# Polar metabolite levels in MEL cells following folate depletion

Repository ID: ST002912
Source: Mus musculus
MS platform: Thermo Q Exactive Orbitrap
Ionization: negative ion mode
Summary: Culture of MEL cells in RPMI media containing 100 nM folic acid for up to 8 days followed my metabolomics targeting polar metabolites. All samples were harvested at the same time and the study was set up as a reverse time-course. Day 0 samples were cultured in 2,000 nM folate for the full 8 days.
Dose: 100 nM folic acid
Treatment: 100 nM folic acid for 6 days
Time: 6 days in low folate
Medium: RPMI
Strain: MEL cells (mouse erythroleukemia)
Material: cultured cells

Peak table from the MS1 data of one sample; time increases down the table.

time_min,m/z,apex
0.08,98.949,2.7e5
0.20,128.036,4.5e5
0.30,292.892,3.3e4
0.30,125.900,2.7e4
0.30,234.922,2.2e4
0.45,95.980,4.9e5
0.45,310.903,7.1e4
0.55,94.957,2.5e4
0.60,370.870,6.0e4
0.75,232.925,3.9e5
0.75,310.903,1.3e5
0.75,194.940,1.2e5
0.75,370.870,8.9e4
0.75,106.041,6.9e4
0.75,233.925,6.3e4
0.75,254.907,4.8e4
0.75,234.922,4.8e4
0.77,260.130,2.4e4
0.80,239.093,2.5e4
0.97,95.006,2.4e4
1.00,232.925,3.6e5
1.00,132.057,4.7e4
1.00,297.172,2.5e4
1.02,310.903,1.2e5
1.02,370.870,1.1e5
1.02,194.940,1.0e5
1.02,154.948,9.1e4
1.02,173.958,8.0e4
1.02,292.892,6.8e4
1.02,233.925,5.3e4
1.02,174.955,5.3e4
1.02,234.922,3.4e4
1.02,125.900,2.3e4
1.07,275.169,2.5e4
1.12,201.078,2.3e4
1.22,94.978,6.8e4
1.27,125.901,3.1e4
1.27,319.900,2.5e4
1.34,232.925,2.0e5
1.34,132.057,4.6e4
1.34,148.052,2.8e4
1.37,136.052,2.9e4
1.42,370.870,6.3e4
1.42,292.892,3.5e4
1.42,233.925,2.7e4
1.47,94.985,2.5e4
1.59,416.762,2.1e5
1.59,592.366,2.0e5
1.59,593.374,1.9e5
1.59,793.509,1.9e5
1.59,580.366,1.7e5
1.59,379.754,1.7e5
1.59,843.526,1.6e5
1.59,579.358,1.6e5
1.59,817.509,1.3e5
1.59,417.770,1.2e5
1.59,791.494,1.1e5
1.59,771.525,1.1e5
1.59,566.351,9.9e4
1.59,855.510,9.6e4
1.59,845.540,9.5e4
1.59,769.509,8.6e4
1.59,567.358,7.8e4
1.59,605.374,5.8e4
1.61,911.571,4.4e5
1.61,806.505,4.1e5
1.61,832.519,4.0e5
1.61,857.526,3.9e5
1.61,463.266,3.8e5
1.61,836.551,3.5e5
1.61,745.508,3.2e5
1.61,465.306,3.0e5
1.61,881.526,2.9e5
1.61,784.520,2.8e5
1.61,461.250,2.8e5
1.61,859.541,2.5e5
1.61,758.505,2.5e5
1.61,773.541,2.4e5
1.61,403.755,2.1e5
1.61,404.762,2.0e5
1.61,390.747,1.9e5
1.61,415.755,1.4e5
1.61,474.258,1.3e5
1.61,780.490,1.1e5
1.61,402.747,1.1e5
1.61,365.739,1.1e5
1.61,721.508,1.1e5
1.61,719.492,1.0e5
1.61,450.258,1.0e5
1.61,378.747,9.4e4
1.61,391.754,8.9e4
1.61,871.542,8.1e4
1.61,392.762,8.1e4
1.61,804.488,5.3e4
1.61,880.520,5.3e4
1.61,473.284,4.9e4
1.61,830.503,4.6e4
1.61,83.061,4.0e4
1.61,798.540,3.7e4
1.64,760.522,4.4e5
1.64,861.557,3.1e5
1.64,945.362,2.9e5
1.64,732.487,2.7e5
1.64,449.250,2.2e5
1.64,786.537,2.1e5
1.64,448.243,1.7e5
1.64,907.541,1.7e5
1.64,421.228,1.1e5
1.64,772.531,1.1e5
1.64,873.557,7.3e4
1.64,98.398,6.8e4
1.66,367.360,3.8e5
1.66,736.498,3.0e5
1.66,339.328,2.6e5
1.66,746.515,2.5e5
1.66,866.562,2.5e5
1.66,894.592,1.3e5
1.66,830.597,1.2e5
1.66,742.544,1.0e5
1.66,488.759,9.6e4
1.66,393.375,9.5e4
1.66,166.041,9.1e4
1.66,353.344,8.8e4
1.66,297.048,7.4e4
1.66,381.233,6.6e4
1.66,445.370,6.4e4
1.66,351.328,4.9e4
1.66,167.038,4.4e4
1.69,722.519,4.4e5
1.69,842.563,4.3e5
1.69,806.598,4.1e5
1.69,868.578,4.0e5
1.69,536.506,3.0e5
1.69,778.568,2.6e5
1.69,840.548,2.3e5
1.69,720.502,2.2e5
1.69,804.583,2.2e5
1.69,892.578,2.1e5
1.69,309.281,2.0e5
1.69,816.546,1.9e5
1.69,870.594,1.8e5
1.69,832.576,1.6e5
1.69,724.534,1.6e5
1.69,311.296,1.6e5
1.69,329.250,1.4e5
1.69,273.128,1.2e5
1.69,854.599,1.2e5
1.69,353.202,1.2e5
1.69,314.079,1.0e5
1.69,778.531,1.0e5
1.69,91.178,7.6e4
1.69,689.480,7.5e4
1.69,311.100,7.4e4
1.69,295.265,7.0e4
1.69,88.063,6.2e4
1.69,88.062,5.0e4
1.71,303.234,3.4e5
1.71,327.234,2.4e5
1.71,806.561,2.3e5
1.71,750.552,2.1e5
1.71,644.603,1.9e5
1.71,832.612,1.3e5
1.71,337.312,1.2e5
1.71,307.265,1.1e5
1.71,699.500,1.0e5
1.71,337.207,9.7e4
1.71,804.546,8.7e4
1.71,305.217,8.5e4
1.71,363.328,7.3e4
1.71,852.584,7.2e4
1.71,688.498,7.2e4
1.71,315.076,6.9e4
1.71,397.228,6.3e4
1.71,856.614,6.3e4
1.71,874.624,5.7e4
1.71,698.519,5.6e4
1.71,327.192,5.4e4
1.71,395.391,5.0e4
1.71,632.603,4.2e4
1.73,343.323,4.1e5
1.73,790.530,3.3e5
1.73,267.234,3.0e5
1.73,389.329,2.8e5
1.73,279.234,2.2e5
1.73,646.619,1.9e5
1.73,435.959,1.6e5
1.73,291.201,1.5e5
1.73,863.571,1.4e5
1.73,305.249,1.3e5
1.73,327.181,1.3e5
1.73,436.246,1.3e5
1.73,828.581,1.2e5
1.73,673.486,1.2e5
1.73,301.218,1.2e5
1.73,415.344,1.2e5
1.73,279.163,1.2e5
1.73,307.196,1.1e5
1.73,714.514,1.1e5
1.73,534.490,1.0e5
1.73,343.171,9.9e4
1.73,826.566,9.2e4
1.73,645.454,8.5e4
1.73,618.587,8.4e4
1.73,700.534,8.2e4
1.73,417.360,7.6e4
1.73,780.546,7.3e4
1.73,814.530,7.1e4
1.73,329.308,6.9e4
1.73,509.290,6.9e4
1.73,353.180,6.8e4
1.73,220.179,6.5e4
1.73,307.157,5.6e4
1.73,571.168,5.3e4
1.73,562.523,5.0e4
1.76,277.185,2.4e5
1.76,807.602,2.0e5
1.76,390.241,1.9e5
1.76,218.987,1.4e5
1.76,388.157,1.3e5
1.76,339.165,1.1e5
1.76,716.529,9.7e4
1.76,341.181,8.0e4
1.76,671.469,8.0e4
1.76,361.134,7.8e4
1.76,413.240,5.5e4
1.76,91.176,5.0e4
1.78,280.953,3.0e5
1.78,482.256,2.3e5
1.78,297.244,2.1e5
1.78,325.149,1.5e5
1.78,196.985,1.1e5
1.78,524.301,1.0e5
1.78,327.165,1.0e5
1.78,447.136,9.8e4
1.78,643.293,7.6e4
1.78,526.259,6.8e4
1.78,132.930,6.7e4
1.81,599.323,3.9e5
1.81,597.307,3.4e5
1.81,291.125,3.0e5
1.81,223.029,2.9e5
1.81,240.059,2.2e5
1.81,241.057,1.8e5
1.81,528.274,1.6e5
1.81,621.309,1.6e5
1.81,281.144,1.2e5
1.81,341.162,1.1e5
1.81,248.081,8.8e4
1.81,251.097,8.4e4
1.81,647.622,8.0e4
1.81,645.309,7.6e4
1.81,234.065,7.6e4
1.81,311.224,7.3e4
1.81,291.161,6.6e4
1.81,220.147,6.1e4
1.81,568.271,5.2e4
1.83,309.172,3.5e5
1.83,619.293,2.2e5
1.83,236.106,1.7e5
1.83,236.097,9.3e4
1.83,223.135,7.8e4
1.83,235.171,7.0e4
1.83,323.151,6.0e4
1.83,263.129,4.1e4
1.85,271.229,2.5e5
1.85,163.062,2.5e5
1.85,168.990,2.1e5
1.85,221.155,2.1e5
1.85,481.248,1.7e5
1.85,212.980,1.3e5
1.85,313.240,9.0e4
1.85,195.140,8.4e4
1.85,522.285,8.0e4
1.85,763.568,7.1e4
1.85,299.203,6.8e4
1.85,207.140,6.1e4
1.85,241.182,5.7e4
1.85,630.345,5.3e4
1.85,628.330,4.9e4
1.85,257.140,4.4e4
1.88,584.360,4.5e5
1.88,193.091,1.6e5
1.88,288.128,1.5e5
1.88,435.253,1.5e5
1.88,325.167,1.3e5
1.88,291.627,1.0e5
1.88,462.301,8.8e4
1.88,229.055,7.0e4
1.88,285.135,6.7e4
1.88,604.328,6.7e4
1.88,315.255,6.6e4
1.88,311.151,5.7e4
1.88,494.255,5.6e4
1.88,244.138,4.9e4
1.88,267.161,4.8e4
1.88,224.028,4.6e4
1.88,237.150,4.4e4
1.88,227.166,4.4e4
1.88,251.166,4.3e4
1.90,478.296,2.8e5
1.90,436.285,2.2e5
1.90,409.238,1.9e5
1.90,464.316,1.5e5
1.90,211.135,1.4e5
1.90,571.292,1.2e5
1.90,467.279,9.9e4
1.90,480.312,9.6e4
1.90,580.329,9.2e4
1.90,500.280,9.2e4
1.90,285.208,9.1e4
1.90,287.224,7.4e4
1.90,437.269,7.0e4
1.90,225.150,5.9e4
1.90,255.161,5.5e4
1.90,192.083,5.2e4
1.90,570.344,5.1e4
1.90,235.135,4.8e4
1.90,197.119,4.3e4
1.90,281.177,4.0e4
1.93,253.145,3.0e5
1.93,496.270,1.7e5
1.93,329.192,1.7e5
1.93,568.365,1.3e5
1.93,268.192,1.2e5
1.93,171.130,9.1e4
1.93,209.155,8.9e4
1.93,407.222,7.2e4
1.93,255.124,6.7e4
1.93,353.235,6.4e4
1.93,450.264,5.5e4
1.93,134.895,5.3e4
1.93,570.380,5.0e4
1.93,469.248,4.7e4
1.93,215.129,4.5e4
1.93,379.250,4.0e4
1.93,197.155,3.7e4
1.93,263.166,3.5e4
1.95,542.348,2.7e5
1.95,452.280,2.0e5
1.95,554.313,1.8e5
1.95,329.235,1.5e5
1.95,270.208,1.2e5
1.95,281.060,1.1e5
1.95,313.130,8.3e4
1.95,153.093,6.8e4
1.95,213.150,6.6e4
1.95,260.133,6.5e4
1.95,292.193,5.8e4
1.95,243.197,5.5e4
1.95,191.108,4.4e4
1.97,149.010,2.7e5
1.97,163.113,1.5e5
1.97,209.095,1.1e5
1.97,258.118,9.0e4
1.97,249.033,8.5e4
1.97,183.140,8.0e4
1.97,185.075,7.0e4
1.97,483.171,5.4e4
2.00,274.125,1.7e5
2.00,155.108,1.2e5
2.00,149.098,1.1e5
2.00,227.039,8.3e4
2.00,470.256,7.7e4
2.00,215.166,7.7e4
2.00,201.023,6.4e4
2.00,437.289,6.1e4
2.00,423.290,5.3e4
2.00,457.248,4.3e4
2.00,229.145,4.2e4
2.00,849.611,4.1e4
2.02,221.083,3.4e5
2.02,214.182,2.0e5
2.02,202.091,1.7e5
2.02,173.119,1.5e5
2.02,528.296,1.4e5
2.02,177.093,1.3e5
2.02,201.114,1.3e5
2.02,395.258,7.9e4
2.02,558.335,7.9e4
2.02,543.351,7.0e4
2.02,483.262,6.8e4
2.02,230.997,6.6e4
2.02,227.130,6.2e4
2.02,319.214,5.5e4
2.02,254.177,4.6e4
2.02,381.206,4.0e4
2.05,240.161,4.0e5
2.05,283.192,3.4e5
2.05,199.044,2.1e5
2.05,106.041,1.7e5
2.05,109.041,1.6e5
2.05,299.271,1.2e5
2.05,178.067,9.8e4
2.05,165.092,5.8e4
2.05,281.152,5.5e4
2.05,113.000,4.3e4
2.05,774.549,3.8e4
2.05,212.166,3.8e4
2.05,874.681,3.7e4
2.05,193.088,3.6e4
